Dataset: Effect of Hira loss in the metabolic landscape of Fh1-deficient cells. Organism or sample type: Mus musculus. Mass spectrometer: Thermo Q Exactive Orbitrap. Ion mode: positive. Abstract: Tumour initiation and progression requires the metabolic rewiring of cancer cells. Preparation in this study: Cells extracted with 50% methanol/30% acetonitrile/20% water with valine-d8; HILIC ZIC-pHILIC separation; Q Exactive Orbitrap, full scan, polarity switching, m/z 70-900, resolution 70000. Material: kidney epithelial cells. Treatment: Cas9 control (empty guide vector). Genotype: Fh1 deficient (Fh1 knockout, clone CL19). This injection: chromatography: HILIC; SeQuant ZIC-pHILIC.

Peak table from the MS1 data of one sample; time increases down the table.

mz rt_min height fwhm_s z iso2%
253.179 14.98 3.1e5 40 - -
831.026 14.98 2.3e5 7 - -
244.190 14.98 2.1e5 13 - -
213.094 15.00 1.4e6 20 - -
705.938 15.00 3.5e5 7 - -
97.040 15.00 3.1e5 22 - -
370.233 15.00 2.8e5 8 - -
116.071 15.02 1.1e6 14 - -
368.195 15.02 3.9e5 7 - -
70.065 15.02 3.6e5 6 - -
823.594 15.02 3.0e5 6 - -
224.185 15.02 2.3e5 51 - -
220.182 15.02 2.2e5 40 - -
81.017 15.02 2.1e5 7 - -
176.116 15.04 2.1e6 15 - -
130.097 15.04 8.7e5 19 - -
709.932 15.04 2.7e5 7 - -
236.112 15.04 2.0e5 26 - -
158.092 15.06 8.2e5 13 - -
597.293 15.06 5.5e5 9 - -
183.078 15.06 3.0e5 108 - -
197.101 15.06 2.8e5 14 - -
212.072 15.06 2.7e5 25 - -
88.076 15.12 2.1e6 11 - -
212.081 15.12 9.2e5 35 - -
175.108 15.12 4.5e5 13 - -
127.098 15.12 3.9e5 39 - -
618.449 15.12 3.8e5 8 - -
183.101 15.12 2.4e5 11 - -
252.163 15.14 1.0e6 14 2 -
279.159 15.14 8.8e5 327 1 -
618.197 15.14 8.7e5 5 - -
360.047 15.14 3.0e5 73 - -
620.071 15.14 2.3e5 9 - -
714.557 15.14 2.2e5 7 - -
332.005 15.16 6.2e5 312 - -
831.027 15.16 2.7e5 8 - -
170.118 15.16 2.3e5 15 - -
400.222 15.18 2.1e5 11 - -
189.134 15.19 1.9e6 13 - -
